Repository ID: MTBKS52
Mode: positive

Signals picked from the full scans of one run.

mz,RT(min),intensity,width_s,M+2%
596.181,4.53,7.0e1,6,-
127.034,4.53,2.0e1,4,-
888.195,4.55,1.6e1,3,-
532.037,4.56,5.0e1,3,-
141.966,4.56,5.0e1,5,-
128.961,4.56,2.8e1,5,-
172.004,4.60,2.0e1,5,-
111.022,4.61,8.3e1,16,-
596.164,4.61,4.8e1,3,-
819.264,4.61,1.0e1,4,-
113.967,4.62,3.9e1,13,-
507.240,4.62,8.1e0,4,-
128.952,4.63,2.4e1,3,-
156.959,4.65,1.1e1,4,-
147.048,4.68,5.0e1,4,-
158.007,4.68,3.4e1,5,-
449.897,4.69,2.1e1,4,-
447.446,4.69,1.4e1,3,-
448.694,4.70,2.7e1,4,-
1396.283,4.70,1.5e1,3,-
671.166,4.75,2.1e1,4,-
595.174,4.76,9.0e1,4,-
271.059,4.76,8.9e1,4,-
655.164,4.76,5.7e1,2,-
757.299,4.76,9.3e0,4,-
565.176,4.77,2.2e1,5,-
159.970,4.77,1.8e1,5,-
230.936,4.77,8.1e0,4,-
141.957,4.78,4.3e1,3,-
155.000,4.78,1.7e1,3,-
130.966,4.79,7.1e1,4,-
120.046,4.79,1.0e1,3,-
130.971,4.80,8.8e1,6,-
172.001,4.81,2.4e1,5,-
102.011,4.81,8.8e0,5,-
147.048,4.84,2.3e1,3,-
1008.238,4.86,6.4e1,2,-
1301.287,4.87,5.0e1,3,-
492.818,4.87,3.6e1,5,-
775.192,4.88,3.4e1,4,-
775.023,4.88,3.0e1,4,-
794.244,4.89,6.6e1,5,-
671.148,4.93,1.4e1,3,-
113.966,4.95,3.4e1,4,-
577.163,4.96,6.6e1,4,-
143.953,4.96,1.3e1,5,-
110.017,4.96,3.3e1,5,-
172.972,4.97,1.0e1,4,-
130.969,4.98,8.3e1,12,-
182.982,4.98,2.4e1,6,-
142.963,4.98,5.1e0,3,-
158.010,4.99,3.5e1,5,-
169.984,4.99,1.4e1,6,-
184.978,5.01,1.6e1,3,-
531.148,5.02,1.6e1,3,-
511.243,5.02,1.4e1,3,-
110.035,5.02,1.2e1,5,-
139.025,5.04,1.2e1,4,-
638.159,5.05,1.5e1,4,-
773.244,5.05,1.2e1,6,-
130.009,5.05,1.0e1,3,-
102.008,5.05,9.5e0,9,-
907.262,5.07,1.8e1,2,-
159.978,5.07,1.6e1,5,-
579.194,5.08,3.8e1,4,-
515.234,5.10,3.0e1,5,-
565.141,5.12,1.3e1,5,-
113.964,5.15,3.1e1,4,-
110.019,5.15,2.9e1,8,-
112.514,5.15,6.9e0,3,-
112.021,5.16,3.9e1,8,-
113.968,5.19,3.7e1,3,-
171.986,5.19,1.4e1,4,-
565.104,5.20,1.9e1,4,-
543.196,5.21,6.8e1,3,-
139.021,5.21,1.5e1,4,-
234.962,5.21,8.1e0,3,-
241.884,5.22,1.7e1,5,-
741.197,5.24,8.9e1,4,-
113.971,5.25,4.1e1,4,-
158.010,5.25,3.8e1,4,-
130.008,5.26,1.5e1,4,-
771.244,5.28,5.3e1,4,-
110.022,5.29,3.3e1,6,-
199.987,5.29,1.1e1,4,-
214.187,5.30,5.9e1,3,-
525.100,5.31,2.6e1,5,-
141.960,5.34,5.2e1,6,-
114.978,5.34,7.7e0,6,-
735.174,5.34,2.1e1,4,-
102.027,5.34,1.3e1,6,-
112.019,5.35,4.3e1,5,-
371.178,5.35,1.0e1,6,-
523.199,5.38,1.2e1,3,-
144.987,5.38,6.8e0,2,-
581.139,5.39,9.1e0,5,-
565.126,5.39,8.4e0,3,-
158.005,5.40,3.9e1,4,-
186.957,5.40,6.7e1,3,-
522.139,5.40,1.3e1,3,-
126.974,5.40,4.8e0,3,-
171.985,5.43,1.7e1,5,-
199.989,5.43,7.9e0,4,-
128.956,5.44,3.3e1,7,-
113.965,5.45,4.1e1,4,-
451.130,5.45,8.1e0,5,-
149.957,5.49,1.8e1,2,-
110.022,5.50,3.8e1,4,-
112.021,5.50,3.5e1,8,-
156.969,5.50,2.4e1,8,-
100.513,5.50,1.4e1,5,-
177.060,5.52,6.6e1,4,-
143.046,5.52,7.0e0,5,-
1251.340,5.53,7.4e1,3,-
691.213,5.53,4.5e1,3,-
682.318,5.53,1.2e1,4,-
837.179,5.54,8.5e1,4,-
1498.386,5.54,4.6e1,3,-
172.005,5.54,1.9e1,5,-
681.294,5.54,1.9e1,3,-
756.249,5.55,8.1e1,2,-
635.285,5.56,3.0e1,4,-
451.279,5.56,1.2e1,4,-
186.964,5.56,9.0e1,9,-
156.971,5.58,2.1e1,3,-
143.965,5.59,1.1e1,4,-
139.028,5.60,1.3e1,5,-
101.051,5.61,1.1e1,5,-
130.014,5.62,1.8e1,5,-
201.011,5.62,1.6e1,4,-
102.027,5.62,1.2e1,7,-
111.525,5.63,1.3e1,5,-
182.985,5.64,3.8e1,4,-
236.950,5.65,1.1e1,5,-
131.989,5.65,5.9e0,5,-
110.021,5.67,4.7e1,5,-
149.951,5.67,1.3e1,3,-
139.020,5.67,1.1e1,6,-
113.965,5.67,3.6e1,5,-
112.019,5.68,4.9e1,11,-
128.950,5.68,3.6e1,3,-
158.007,5.68,3.3e1,6,-
112.966,5.68,8.7e0,5,-
569.229,5.72,3.3e1,2,-
128.955,5.72,3.1e1,5,-
611.135,5.73,8.8e1,3,-
759.237,5.73,9.7e0,4,-
151.953,5.74,1.0e1,5,-
113.962,5.75,2.6e1,6,-
112.523,5.75,8.1e0,5,-
100.516,5.79,1.2e1,5,-
184.983,5.80,3.3e1,4,-
149.953,5.80,2.1e1,4,-
112.516,5.80,9.7e0,6,-
102.015,5.82,1.3e1,5,-
139.029,5.82,8.3e0,3,-
236.938,5.83,1.6e1,5,-
157.031,5.83,7.1e0,5,-
141.966,5.88,7.0e1,13,-
100.510,5.88,1.7e1,5,-
797.196,5.90,8.7e1,4,-
728.198,5.90,6.7e1,3,-
497.255,5.90,1.5e1,4,-
111.521,5.92,1.4e1,5,-
158.007,5.94,3.4e1,15,-
145.947,5.94,1.3e1,8,-
112.019,5.95,5.1e1,5,-
186.964,5.97,8.8e1,7,-
128.956,5.97,3.8e1,5,-
184.989,5.97,2.5e1,5,-
236.968,5.97,1.2e1,3,-
493.122,5.97,7.1e0,3,-
806.214,6.00,4.6e1,4,-
100.511,6.00,2.0e1,5,-
143.960,6.00,1.9e1,4,-
201.008,6.01,1.9e1,8,-
797.197,6.06,8.0e1,4,-
159.968,6.06,2.8e1,10,-
728.190,6.08,5.6e1,3,-
113.967,6.11,4.8e1,17,-
125.980,6.13,7.1e0,6,-
130.007,6.14,1.0e1,5,-
143.982,6.14,8.1e0,4,-
184.983,6.15,2.6e1,3,-
186.964,6.16,8.9e1,4,-
110.024,6.16,3.8e1,5,-
141.965,6.16,6.0e1,7,-
128.952,6.16,3.1e1,5,-
142.962,6.16,9.0e0,4,-
143.958,6.17,1.2e1,7,-
110.017,6.19,4.2e1,3,-
169.979,6.19,2.0e1,5,-
114.974,6.20,1.1e1,9,-
775.198,6.22,2.0e1,3,-
112.527,6.22,9.1e0,6,-
172.991,6.22,1.2e1,4,-
158.005,6.23,2.9e1,4,-
131.963,6.24,1.2e1,4,-
111.980,6.25,1.3e1,6,-
557.152,6.25,7.1e0,4,-
128.958,6.27,3.4e1,4,-
102.099,6.27,9.0e0,3,-
110.521,6.27,8.1e0,3,-
141.960,6.27,5.8e1,10,-
271.198,6.28,9.2e1,4,-
110.021,6.29,4.1e1,6,-
155.000,6.30,2.1e1,5,-
201.009,6.30,2.0e1,4,-
149.956,6.30,1.7e1,4,-
112.018,6.32,6.2e1,14,-
141.965,6.33,5.9e1,5,-
113.966,6.33,4.5e1,3,-
112.516,6.34,1.1e1,4,-
100.014,6.34,1.1e1,5,-
158.006,6.35,4.3e1,4,-
187.945,6.35,7.1e0,4,-
169.970,6.38,1.6e1,6,-
156.969,6.38,2.1e1,3,-
110.022,6.40,4.6e1,11,-
128.958,6.40,4.3e1,9,-
111.522,6.41,1.5e1,5,-
100.507,6.41,1.4e1,5,-
113.963,6.42,3.6e1,5,-
201.010,6.43,1.7e1,5,-
102.036,6.44,1.2e1,5,-
112.018,6.44,5.9e1,13,-
143.967,6.44,1.8e1,3,-
139.027,6.44,1.5e1,6,-
110.017,6.45,4.2e1,10,-
111.513,6.45,1.2e1,5,-
158.004,6.46,2.9e1,4,-
112.522,6.50,1.5e1,4,-
130.006,6.51,1.6e1,7,-
113.021,6.55,1.0e1,9,-
143.052,6.55,8.9e0,2,-
238.928,6.58,7.1e0,5,-
115.968,6.60,1.0e1,6,-
110.023,6.62,4.3e1,4,-
621.268,6.62,3.0e1,5,-
102.011,6.62,1.5e1,6,-
101.041,6.62,5.1e0,5,-
130.003,6.63,1.4e1,4,-
286.882,6.66,7.1e0,6,-
158.007,6.66,3.5e1,9,-
140.976,6.69,5.0e0,3,-
184.994,6.70,3.2e1,5,-
102.033,6.71,1.3e1,8,-
151.946,6.71,7.1e0,5,-
176.968,6.71,5.1e0,4,-
141.012,6.72,6.8e0,4,-
139.016,6.74,1.1e1,3,-
110.017,6.76,5.7e1,4,-
171.993,6.80,3.2e1,6,-
101.038,6.80,6.1e0,4,-
112.016,6.81,5.8e1,8,-
149.961,6.82,1.9e1,5,-
112.020,6.83,6.7e1,5,-
169.982,6.84,2.5e1,3,-
128.959,6.85,3.9e1,6,-
141.959,6.86,5.7e1,5,-
156.964,6.86,2.0e1,3,-
157.044,6.86,7.1e0,4,-
143.966,6.87,1.4e1,5,-
139.966,6.87,7.1e0,5,-
139.026,6.87,1.7e1,4,-
112.016,6.88,6.7e1,3,-
100.509,6.88,2.7e1,11,-
184.991,6.89,3.4e1,7,-
159.964,6.90,2.5e1,6,-
143.961,6.91,1.7e1,7,-
141.963,6.93,7.6e1,7,-
149.960,6.93,1.8e1,3,-
130.010,6.93,1.3e1,5,-
126.967,6.93,7.1e0,6,-
202.952,6.93,9.3e0,6,-
201.008,6.94,1.9e1,5,-
158.010,6.96,4.0e1,3,-
154.994,6.96,2.3e1,4,-
139.029,6.96,1.2e1,9,-
100.512,6.97,2.1e1,3,-
112.517,6.98,1.4e1,8,-
303.880,6.99,2.0e1,4,-
182.977,7.00,4.0e1,3,-
184.984,7.01,3.6e1,4,-
171.996,7.02,2.8e1,6,-
114.976,7.02,1.2e1,6,-
102.010,7.02,8.5e0,7,-
139.988,7.03,1.5e1,6,-
111.525,7.04,2.5e1,6,-
200.000,7.04,1.5e1,3,-
128.957,7.05,5.1e1,5,-
113.965,7.05,4.7e1,10,-
143.964,7.05,1.9e1,4,-
110.521,7.05,6.8e0,3,-
126.966,7.09,7.5e0,5,-
112.018,7.09,7.9e1,10,-
158.006,7.10,3.5e1,7,-
131.975,7.10,1.5e1,4,-
112.966,7.10,6.1e0,4,-
149.965,7.11,1.5e1,4,-
236.962,7.11,7.4e0,4,-
184.982,7.12,3.3e1,6,-
110.020,7.14,5.3e1,36,-
113.968,7.15,4.1e1,8,-
153.960,7.16,1.3e1,5,-
159.969,7.18,2.9e1,5,-
143.964,7.18,2.3e1,5,-
149.969,7.19,1.5e1,4,-
145.961,7.19,1.1e1,6,-
184.987,7.20,4.9e1,7,-
157.998,7.20,3.3e1,4,-
145.930,7.20,1.4e1,5,-
112.522,7.20,1.3e1,8,-
144.971,7.21,9.1e0,4,-
156.982,7.22,2.3e1,4,-
141.963,7.26,6.3e1,9,-
112.015,7.27,8.6e1,3,-
169.974,7.27,1.7e1,9,-
113.965,7.28,4.7e1,10,-
149.955,7.29,2.0e1,4,-
527.161,7.31,4.6e1,4,-
115.968,7.31,1.3e1,3,-
141.977,7.33,3.9e1,4,-
169.979,7.33,1.9e1,4,-
102.509,7.33,7.7e0,3,-
125.976,7.33,5.4e0,4,-
112.019,7.35,7.4e1,7,-
143.969,7.35,1.6e1,4,-
110.021,7.36,4.8e1,3,-
187.952,7.37,1.2e1,4,-
159.967,7.39,3.1e1,3,-
158.008,7.41,3.8e1,6,-
139.024,7.41,1.2e1,3,-
100.512,7.42,2.8e1,5,-
241.887,7.44,3.1e1,10,-
169.980,7.44,2.1e1,5,-
112.516,7.44,1.5e1,6,-
143.040,7.44,8.1e0,9,-
112.524,7.46,9.1e0,6,-
159.971,7.47,2.7e1,4,-
184.986,7.48,4.6e1,6,-
176.979,7.48,7.3e0,4,-
149.965,7.48,2.3e1,7,-
130.010,7.51,1.8e1,6,-
112.016,7.52,7.5e1,7,-
357.195,7.52,1.5e1,4,-
112.020,7.53,7.1e1,8,-
131.962,7.53,5.2e0,6,-
391.309,7.53,5.1e0,5,-
110.021,7.54,4.6e1,5,-
282.910,7.55,1.9e1,4,-
110.524,7.55,1.1e1,4,-
159.964,7.56,2.5e1,6,-
112.520,7.56,1.3e1,6,-
115.962,7.56,9.1e0,4,-
113.965,7.57,4.5e1,5,-
169.992,7.57,1.9e1,2,-
184.985,7.58,4.3e1,6,-
112.953,7.59,7.1e0,4,-
139.026,7.60,1.5e1,4,-
114.972,7.60,1.4e1,4,-
125.977,7.61,9.1e0,6,-
154.985,7.62,1.9e1,4,-
102.033,7.62,1.4e1,4,-
113.966,7.64,4.5e1,7,-
113.025,7.64,1.2e1,4,-
241.902,7.65,1.5e1,4,-
197.157,7.70,6.7e1,4,-
130.003,7.70,1.2e1,5,-
111.981,7.71,1.5e1,6,-
180.147,7.73,1.5e1,5,-
199.991,7.75,1.9e1,5,-
102.039,7.75,1.0e1,7,-
111.986,7.77,2.0e1,5,-
143.963,7.78,2.2e1,9,-
165.980,7.78,1.0e1,6,-
111.521,7.79,2.4e1,6,-
112.514,7.79,1.5e1,4,-
131.969,7.79,7.1e0,4,-
141.961,7.81,7.6e1,23,-
113.967,7.81,3.7e1,10,-
145.924,7.82,1.1e1,3,-
176.965,7.82,1.0e1,4,-
159.970,7.84,3.5e1,8,-
143.953,7.84,1.7e1,5,-
117.938,7.84,6.1e0,4,-
173.984,7.84,3.0e0,4,-
101.007,7.85,5.9e0,4,-
102.027,7.86,1.6e1,4,-
126.967,7.86,6.9e0,5,-
147.064,7.87,5.1e0,6,-
184.987,7.89,5.0e1,4,-
140.989,7.89,1.2e1,4,-
150.459,7.89,5.1e0,4,-
171.995,7.90,4.3e1,4,-
208.933,7.91,5.1e0,2,-
101.084,7.92,9.1e0,4,-
130.009,7.93,1.6e1,4,-
147.971,7.94,1.4e1,3,-
187.963,7.95,1.8e1,5,-
